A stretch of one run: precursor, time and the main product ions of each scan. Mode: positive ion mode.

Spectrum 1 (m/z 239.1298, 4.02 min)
85.0676:301 99.1160:370 105.0371:335 109.1187:390 147.1220:370 154.1267:253 163.0796:650 163.1168:335 166.0606:410 171.0701:404 177.0889:349 178.0489:397 179.0461:342 182.1620:356 189.0978:397 191.1091:472 193.0952:438 193.1284:329 194.1226:520 195.0526:376 195.1443:431 196.0907:479 196.1492:445 197.0820:376 199.0166:410 203.1056:595 209.1775:410 211.1133:246 219.0784:342 221.0774:410 221.1239:410 221.1601:404 226.0855:417 228.1249:410 229.1180:500 239.1304:999

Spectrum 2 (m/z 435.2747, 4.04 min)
87.1025:44 97.0759:40 99.0427:38 99.0843:47 102.0641:54 109.0688:42 122.0654:37 123.0458:46 137.0532:38 144.0770:51 161.0594:38 168.0766:37 173.1333:40 177.0915:51 182.0686:39 212.1353:41 217.1152:40 218.1574:38 225.1037:41 245.1395:41 266.1086:38 305.8591:41 331.1528:43 335.1778:98 350.1682:40 364.1324:43 366.0528:38 373.2450:37 399.2455:48 415.2482:66 417.2252:43 417.2568:89 419.2840:46 433.2173:162 433.2500:108 435.2732:999

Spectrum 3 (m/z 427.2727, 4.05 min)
97.0995:101 108.0879:96 125.0961:134 143.1082:109 146.0955:89 152.0853:84 153.1006:86 167.1061:106 173.0626:118 177.1180:90 179.1021:92 181.0820:95 185.0799:109 226.0735:89 227.1471:93 235.1215:107 241.1068:92 243.0545:90 251.1616:95 255.1086:84 263.0688:114 263.1366:84 289.1367:93 303.9061:87 308.1256:86 324.1326:84 331.1862:107 344.0096:112 355.2363:87 385.1396:103 393.2206:93 408.1458:89 425.2194:162 425.2547:328 425.7327:100 427.2663:999

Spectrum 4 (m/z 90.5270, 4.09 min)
78.9941:527 79.0180:999 88.0229:590 88.5012:563 88.8160:354 90.5250:490

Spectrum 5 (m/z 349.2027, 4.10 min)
93.0766:117 95.0512:112 99.0448:159 107.0806:121 117.0669:119 125.0953:114 133.1072:121 149.0912:114 175.1214:135 179.1075:145 183.1115:114 189.1247:128 193.0040:117 193.0870:292 204.0229:128 209.1236:140 211.1048:124 212.0659:133 218.0840:121 218.1105:156 223.0941:131 239.1208:135 251.1385:128 256.0186:152 257.1535:112 310.1377:159 311.2277:187 312.1422:124 315.1628:240 315.2335:124 327.2035:142 332.1939:126 332.2229:154 347.1802:142 347.2546:152 349.1976:999

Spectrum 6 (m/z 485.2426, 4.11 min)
95.0908:50 133.0864:57 144.0795:52 150.0746:54 155.0664:49 155.0986:49 162.0691:49 166.0890:49 173.1229:48 189.0405:49 191.0818:48 205.0932:59 219.1110:55 233.0814:65 241.1045:198 261.8341:47 263.1222:54 264.3326:57 269.0916:54 307.1833:52 325.1415:105 326.1446:72 339.1290:51 359.1521:54 379.1214:48 393.6658:52 413.1808:73 476.7351:50 479.9649:76 482.0818:56 482.9081:59 483.2351:122 483.2414:59 483.2769:92 483.3254:52 485.2359:999

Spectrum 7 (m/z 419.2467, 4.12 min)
79.0508:341 81.0755:358 119.0347:335 160.0684:335 168.0741:392 171.0994:732 181.0498:596 187.0773:409 189.1143:534 191.0742:568 213.1161:999 214.1116:341 217.0782:375 227.1233:568 235.1009:613 245.1376:698 246.1440:414 251.1066:358 263.1250:619 263.1562:466 265.1195:403 286.1334:925 286.9482:363 287.1334:778 289.1843:346 335.1860:386 383.0882:341 401.2136:471 402.2249:369 410.2113:409 416.2424:380 416.7307:363 417.1559:528 417.1958:494 417.2270:931 417.7104:369

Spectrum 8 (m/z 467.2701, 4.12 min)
107.0888:370 121.0414:335 127.0652:294 139.0547:335 149.1544:304 153.0909:299 175.0832:294 177.1131:314 213.1105:304 221.1425:451 233.1187:502 237.1400:309 245.9893:294 246.1173:335 251.1244:461 259.1360:319 275.1248:304 293.1324:340 298.1606:329 310.1939:309 311.1937:289 316.1884:365 326.1281:441 335.1277:319 335.1835:380 340.1523:319 350.1907:329 365.1208:355 368.1885:340 393.1132:350 406.1102:335 407.2223:294 421.2220:350 430.1877:309 453.2283:299 465.2702:999

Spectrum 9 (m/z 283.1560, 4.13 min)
93.0690:68 104.1071:76 126.0644:102 132.0577:73 133.0843:98 134.0688:72 147.0835:85 153.0687:85 154.1096:69 165.0518:66 175.1109:69 176.9910:83 177.1738:82 195.0889:83 196.0268:99 203.1427:81 205.0362:111 207.0731:73 209.1633:95 215.0791:72 228.0770:69 231.1440:82 237.1799:66 239.7954:79 245.0631:72 249.1480:112 250.0765:88 265.1581:69 265.1786:81 267.1585:141 270.1203:104 273.0754:82 274.1288:91 275.1414:114 277.7654:109 283.1522:999

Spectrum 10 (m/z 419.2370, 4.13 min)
95.0862:88 109.1013:94 111.0441:125 125.0972:131 129.0564:141 147.0616:97 153.0911:135 157.0859:266 158.0887:143 163.1195:127 167.0718:110 171.1032:175 175.0974:118 189.1115:134 201.1117:199 213.1126:356 214.1177:118 215.1112:90 227.1289:604 231.1257:631 232.1301:213 245.1393:750 246.1425:219 279.1520:98 286.1316:98 329.1559:232 341.2250:97 357.2236:91 383.2082:240 384.1979:92 400.2042:126 401.2185:622 402.2255:213 403.2162:105 417.2184:216 419.2424:999

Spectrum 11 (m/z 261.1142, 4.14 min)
105.0691:184 106.0718:96 123.0767:199 133.1050:250 149.0913:165 150.9830:111 151.0749:302 151.1126:92 152.0903:111 153.1574:94 154.9829:111 167.0728:124 176.0946:150 177.9933:98 179.1129:101 183.1062:96 193.0981:105 196.0630:156 197.1169:522 201.1055:105 207.0731:109 215.1317:126 221.1070:98 225.0395:133 229.1152:160 230.0983:120 231.1228:137 238.8194:111 239.0947:124 240.1040:135 243.1043:126 243.1573:259 244.1667:261 251.1032:130 253.1576:152 261.1114:999

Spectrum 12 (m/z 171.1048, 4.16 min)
79.0561:34 81.0674:30 83.0487:34 83.0623:29 85.0635:64 91.0561:29 93.0342:63 93.0709:70 94.0392:32 97.0309:39 99.0118:33 99.0452:132 101.0230:227 102.0301:37 105.0352:26 105.0688:27 107.0477:60 107.0852:215 111.0463:103 111.0785:30 115.0385:38 118.0748:30 119.0338:64 125.0971:123 126.1001:64 127.1126:37 128.9747:37 135.0790:80 136.0812:29 141.0593:34 143.0732:27 143.1066:34 149.0135:29 151.0613:26 153.0927:77 171.1027:999

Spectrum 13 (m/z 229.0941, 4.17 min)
81.0683:219 83.0515:269 85.1008:297 91.0522:251 97.1035:292 105.0699:214 111.0440:342 113.0601:210 121.0649:251 123.1232:219 124.1212:219 137.0999:210 137.1395:251 138.1061:233 141.0877:251 147.1197:616 148.1145:251 151.0648:237 165.1287:397 166.1313:465 167.0005:278 171.1003:684 173.0916:356 183.1062:237 183.1416:214 195.9850:283 202.0650:424 203.0202:306 204.0287:219 207.0732:265 213.0484:242 215.0733:255 218.0901:228 221.0242:233 227.1733:242 229.0929:999

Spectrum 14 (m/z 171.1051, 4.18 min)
81.0712:36 81.0899:41 83.0116:40 83.0823:37 85.0292:36 85.0643:93 91.0566:43 93.0319:45 93.0711:60 97.0284:41 99.0454:281 100.0476:35 101.0240:99 102.0281:36 107.0872:274 108.0944:34 109.1001:89 111.0456:130 113.0580:51 115.0398:56 115.9650:34 116.0593:38 117.0673:42 125.0961:80 126.0957:38 130.0529:29 135.0844:104 136.0847:33 141.0523:29 143.0733:30 145.0727:31 153.0923:121 155.1034:37 162.0081:30 167.0832:53 171.1029:999

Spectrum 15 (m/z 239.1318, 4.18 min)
85.0990:149 89.0563:127 99.0845:125 105.0330:800 109.0988:249 113.0665:141 117.0901:486 118.0943:117 123.0835:110 124.1257:132 125.0943:98 127.1012:122 143.0043:105 146.0885:96 155.1764:110 162.9544:125 163.0357:137 163.0756:999 164.0887:108 171.1048:170 174.9904:115 187.0701:137 193.1121:96 194.1728:84 196.1133:137 197.0537:120 197.0956:89 206.0750:108 209.0943:144 211.0529:137 216.0113:98 218.0990:132 221.1249:105 227.0744:105 229.0822:103 239.1315:228

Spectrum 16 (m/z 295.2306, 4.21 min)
95.0852:122 99.0397:157 99.0831:256 111.0790:124 121.1045:134 123.0786:120 123.1189:112 125.0957:333 135.1149:124 137.1350:122 145.1027:112 147.1205:219 151.1127:347 161.1328:215 162.1273:122 163.1095:114 171.1440:139 179.1478:114 184.0718:114 189.1141:407 195.1308:114 205.1933:201 212.0807:114 216.0407:114 228.1224:112 234.1647:151 241.1921:114 242.1250:124 245.1382:112 253.0629:128 254.0073:126 276.2207:118 277.2169:999 278.2274:289 286.1165:126 295.2310:751

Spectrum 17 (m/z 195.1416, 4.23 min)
81.0701:533 86.0729:447 92.0561:238 93.0681:447 97.0623:552 104.0624:609 107.0847:247 112.0571:619 119.9659:504 121.9138:276 123.1188:609 131.0830:542 133.1023:999 135.1188:561 136.1229:390 138.0383:561 149.1394:590 150.1405:485 152.0830:457 153.0540:485 154.9656:362 155.0870:428 157.0986:419 159.1169:828 161.1277:504 164.0664:485 167.0368:552 172.1084:561 176.9672:447 177.1287:428 185.1017:476

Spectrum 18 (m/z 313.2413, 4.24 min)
109.0990:590 113.0643:317 123.0814:288 125.1055:273 127.0780:288 133.1003:273 145.0990:278 155.1060:843 163.1474:268 167.0690:288 173.1267:877 177.1393:268 186.1484:351 189.1167:322 191.1451:302 194.1671:278 195.1404:292 199.1376:302 201.1309:331 209.0194:283 222.1025:351 231.1016:288 233.2122:434 235.1613:297 249.1521:268 277.2168:804 293.2068:268 294.2163:292 295.1578:268 295.1852:327 295.2281:999 296.1160:390 296.2348:458 297.1580:283 311.1832:502 311.2253:278

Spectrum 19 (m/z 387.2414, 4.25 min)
90.0487:285 91.0505:299 97.1022:272 98.1061:327 107.0890:304 121.1063:290 125.1010:281 143.1111:308 153.0956:308 161.1300:387 171.1058:446 177.0570:290 189.1141:576 193.1062:308 209.1371:285 214.1109:295 215.1431:295 219.0519:373 222.1259:377 245.0916:272 249.1329:313 267.0638:295 293.2084:396 334.2208:295 336.1300:295 337.1305:299 351.2003:299 351.2509:396 369.2237:281 377.1743:295 379.1675:308 381.2048:290 385.1854:308 385.2391:483 385.2691:423 387.2362:999

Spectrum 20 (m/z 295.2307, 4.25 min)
95.0880:521 97.1006:495 109.0978:504 122.0653:469 127.1166:530 135.1215:504 137.0881:637 140.0340:548 145.0988:513 147.1196:610 149.1324:592 153.0907:539 164.0407:477 171.1201:530 174.0719:619 177.0941:583 178.0621:451 181.0944:451 194.1169:539 196.0739:557 198.0715:495 206.0917:548 210.1601:451 215.1401:469 223.1237:469 226.9510:513 238.1891:469 241.2025:469 247.1328:619 263.1526:460 276.1317:610 277.2173:946 278.1466:460 286.1932:486 293.2220:999 295.2288:707

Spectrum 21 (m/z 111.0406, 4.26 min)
87.0059:942 88.0038:715 88.0225:806 89.0092:783 94.0622:738 97.0249:601 100.0196:601 109.0209:999

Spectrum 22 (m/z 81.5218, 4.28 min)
79.0202:624 79.9397:999

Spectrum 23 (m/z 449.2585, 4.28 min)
89.0618:322 102.0661:364 107.0475:279 109.1020:507 125.0562:279 135.0845:312 139.0829:289 159.1204:298 192.1118:379 199.1429:360 207.0963:279 219.0695:293 224.1360:279 234.1036:298 243.1443:308 250.1265:317 259.1325:284 265.1419:677 267.0930:293 291.1518:450 301.1747:341 321.1511:293 333.1658:999 334.1760:312 335.7907:293 351.2206:350 352.2152:284 383.1773:298 391.2077:606 401.2434:279 431.2407:597 433.2472:303 441.2330:279 442.1752:279 447.2350:842 447.2703:961

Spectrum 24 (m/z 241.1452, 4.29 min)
91.0601:144 98.9735:130 123.1188:183 124.0436:159 135.1194:153 139.1089:150 149.0087:156 162.1145:97 170.0780:162 179.1422:124 183.1035:130 185.0476:133 187.1408:136 187.2334:162 188.0212:136 188.1140:165 189.1308:144 193.1203:124 198.1783:174 207.0674:153 213.0845:127 213.1223:144 218.1077:180 220.0784:121 220.1109:109 221.1041:139 223.1062:94 224.1448:203 226.1575:133 230.1181:224 241.1431:999

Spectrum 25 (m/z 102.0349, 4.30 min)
79.0186:744 79.1145:70 80.0165:155 82.0515:152 82.9554:67 88.0237:999 88.9586:62 89.0168:90 91.0284:167 97.0286:519 100.0362:207

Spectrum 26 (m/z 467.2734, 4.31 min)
83.0460:296 89.0600:311 115.0794:330 123.0433:311 127.0787:301 133.0958:296 145.0607:301 145.1038:311 151.0793:401 151.1297:311 153.0944:311 188.1140:339 193.1286:330 211.1301:287 217.0860:296 221.1219:454 226.0857:344 231.1259:301 240.1592:287 251.1287:292 307.1494:468 316.1389:311 337.0944:292 378.2037:311 381.1975:315 391.2176:315 403.2691:306 421.2541:330 441.1835:306 447.2471:325 450.2364:301 451.2463:287 451.2739:320 464.2539:564 465.2414:999 465.2780:655

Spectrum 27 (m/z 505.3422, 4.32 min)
87.0396:43 97.0664:53 125.0973:42 133.0853:76 134.0944:49 145.0993:45 146.0935:51 161.0648:41 162.1198:45 166.0944:43 183.1150:43 191.7733:50 201.0071:43 213.1371:49 230.1131:44 235.0275:43 236.9321:44 245.1373:58 251.1261:71 265.1438:65 285.1883:43 293.1461:47 298.3261:44 343.1879:43 345.1763:43 361.1961:43 411.0590:42 443.2600:45 457.6973:43 468.3476:43 471.1599:42 485.2560:44 487.2528:80 495.6974:44 503.3036:247 505.3349:999

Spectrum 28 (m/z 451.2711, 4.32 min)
111.1155:173 121.0989:124 137.0279:126 163.1274:135 165.0515:160 185.0696:133 187.1384:151 193.1199:130 209.1147:124 211.0243:130 223.1392:140 227.0627:130 228.1165:155 237.0394:180 238.1468:133 255.2109:178 256.0255:124 265.1070:126 277.1063:189 277.1807:137 289.1628:126 311.1241:144 323.1453:124 334.0908:158 349.1936:171 353.1360:130 375.1645:124 377.0982:128 395.1091:126 396.3008:149 431.2528:173 433.2511:232 433.6670:140 435.2516:130 449.2520:999 451.2701:859

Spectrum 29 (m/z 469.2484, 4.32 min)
99.0440:304 101.0616:343 107.0849:333 146.0910:367 151.0737:290 153.1256:290 183.1415:314 216.0993:381 221.1163:290 225.1176:280 241.0827:294 245.1415:285 251.1229:309 251.1544:314 263.1728:294 267.1512:323 272.9345:439 273.1351:347 289.2119:304 289.9875:357 295.1686:285 301.1687:309 310.0753:294 349.9121:338 367.2046:299 370.6985:294 379.2074:304 390.2583:362 399.6875:318 405.2267:328 413.7871:290 420.2531:285 421.1766:294 449.2680:367 453.6656:333 467.2967:999

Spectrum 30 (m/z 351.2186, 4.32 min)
107.0870:528 125.0944:528 127.0811:490 139.1092:518 145.0999:631 171.0998:443 173.1337:500 175.1138:584 181.1191:612 201.1002:575 205.0879:575 207.1967:528 216.1725:528 218.1374:612 223.1541:537 225.1073:603 227.0777:462 233.0667:575 237.1374:631 239.1152:537 239.1860:518 249.1462:462 254.1184:509 254.1692:490 259.1077:773 275.1253:546 288.1873:528 304.1810:509 315.1847:490 317.2196:669 322.0836:565 323.1238:500 333.1638:546 335.1538:528 349.1605:471 349.1963:999

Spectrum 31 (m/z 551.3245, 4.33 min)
80.0538:192 89.0614:154 91.0565:154 102.0684:281 111.0819:147 133.0881:205 146.0939:154 177.1132:263 184.0709:183 206.7758:158 226.1250:149 231.1232:172 243.1451:149 249.1443:169 251.1277:176 264.1277:165 270.9031:225 281.1394:149 304.1637:169 339.1223:147 357.2037:152 381.1787:187 409.2238:214 428.2795:152 449.2579:149 459.2698:169 513.2685:268 517.3118:147 527.8008:147 531.3337:248 548.3552:221 549.2230:236 549.3098:660 549.3177:613 549.3376:999 549.7161:174

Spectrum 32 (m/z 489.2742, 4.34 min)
114.0487:216 125.0723:223 125.0938:246 141.0959:223 149.0989:442 163.1095:563 171.1056:229 179.1373:210 181.1233:396 190.0548:213 191.1153:279 205.0842:360 209.1182:223 227.1296:577 229.1278:331 245.1370:308 246.1523:220 261.1880:229 265.1449:999 266.1496:269 283.1541:481 284.1622:291 331.2307:216 335.1852:524 400.2012:223 407.0849:213 413.2573:216 435.2445:416 443.1892:246 444.6946:246 453.2424:226 470.3054:226 471.2555:943 471.3288:220 472.2634:380 487.3130:279

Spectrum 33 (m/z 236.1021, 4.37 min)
83.0861:161 97.0997:114 105.0700:98 107.0829:123 108.0902:188 125.0959:241 135.0109:121 139.0059:134 153.0961:123 164.0718:125 169.0623:288 171.1065:302 175.0243:159 175.1124:127 176.1134:101 186.0673:136 191.0491:136 194.1009:112 195.1004:116 196.1052:127 203.0920:110 206.0752:107 209.0522:161 210.0540:159 210.1521:103 218.1022:132 227.0627:179 228.0654:163 228.1135:130 231.0446:116 236.0999:999

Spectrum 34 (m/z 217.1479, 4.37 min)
83.0897:35 83.9974:33 87.0581:29 91.0546:27 97.1019:178 107.0863:156 109.0753:36 109.0982:27 117.0392:30 125.0974:311 126.1019:87 135.0828:103 138.8394:40 143.1077:54 152.8352:37 153.0931:235 155.1048:30 157.0989:32 158.1333:45 164.8579:34 171.1014:74 171.1411:97 172.1065:36 174.9638:31 175.0849:40 178.9854:30 180.0840:33 181.1217:32 189.1142:47 190.1260:29 195.0726:34 199.1345:347 199.1638:27 200.1398:41 209.0744:40 217.1456:999

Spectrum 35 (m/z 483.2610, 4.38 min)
99.0846:238 123.0427:443 127.0901:242 131.0809:282 137.0570:479 142.0564:242 184.0717:246 190.1095:250 197.0818:246 224.1362:298 227.1374:262 238.1161:266 239.1263:395 265.0876:278 265.1492:278 267.1631:701 269.1450:250 273.1384:274 275.1617:290 297.1212:270 305.1468:359 327.2330:242 329.1367:298 372.0371:274 372.6784:286 399.0909:242 412.3028:250 445.6558:254 447.2929:298 465.2481:246 467.2611:346 480.2646:290 480.3089:298 481.2464:508 481.2764:733 483.2556:999

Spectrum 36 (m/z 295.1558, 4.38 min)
81.0721:297 109.0649:235 121.0695:268 123.0483:252 125.0967:206 130.0281:202 133.1006:260 136.1232:285 151.1189:223 153.0961:260 155.1005:223 163.1096:297 168.1475:239 173.1337:301 175.1164:235 178.0759:310 181.1298:301 183.0956:210 198.0973:210 201.1623:215 202.1034:215 206.0838:281 213.1400:215 231.2170:339 235.1251:272 259.1334:215 261.1878:272 269.0947:215 273.0975:388 277.1843:223 278.1382:239 279.1907:244 284.1440:235 291.1192:310 293.1445:248 295.1519:999

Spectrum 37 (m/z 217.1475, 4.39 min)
83.0866:37 97.1018:225 98.1261:23 108.0893:35 111.0839:38 125.0973:383 126.0972:38 135.0810:41 143.1084:36 145.0465:25 153.0917:150 171.1017:80 171.1403:101 172.1097:23 187.1002:30 189.1124:74 199.1358:536 200.1360:96 217.1445:999

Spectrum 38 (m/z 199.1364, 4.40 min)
79.0562:220 81.0692:224 87.0785:164 93.0710:327 97.1042:647 97.1330:60 98.1064:171 109.1002:149 112.9862:164 113.0052:139 121.0278:167 125.0966:999 126.0936:185 126.1092:185 135.0842:576 136.0952:206 139.0058:164 149.0137:128 153.0933:188 154.0900:210 166.0738:263 166.9701:171 169.0622:206 170.8083:89 171.1049:185 171.1394:245 171.1622:117 171.2117:114 172.0434:103 175.0795:174 181.9905:156 197.0370:224 197.0957:185 199.1350:323

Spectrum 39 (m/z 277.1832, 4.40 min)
93.0705:246 97.0683:213 97.1016:242 98.1024:258 98.9717:213 122.0524:213 123.0815:225 125.0632:229 125.1023:307 131.0911:213 132.0602:250 147.1127:250 149.1036:250 150.0943:266 167.1142:221 176.0816:250 179.0652:246 182.0657:225 186.0916:229 192.1454:221 197.0729:242 217.1416:328 218.1491:217 219.1408:217 220.1377:229 231.1799:426 236.0964:229 241.2185:270 243.1605:254 245.0977:287 246.1208:217 247.1146:323 256.1059:266 256.8317:270 266.0897:242 277.1838:999

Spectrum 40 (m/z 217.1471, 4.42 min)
83.0915:267 83.1187:43 97.1006:430 125.0499:105 125.0940:999 135.0862:387 140.0520:314 152.0709:182 153.0933:194 165.0674:105 167.0679:151 171.1075:190 171.1389:217 176.0843:170 179.0758:283 181.0547:221 189.1158:228 199.0845:236 199.1397:349 207.1049:275 207.8474:93 217.1440:678

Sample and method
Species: Homo sapiens
MS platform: maXis
Material: phone surface swab
Extract: ethanol-water (1:1)
Time: 4 months after first collection (Time2)
Method: maXis Impact, ESI positive
Study: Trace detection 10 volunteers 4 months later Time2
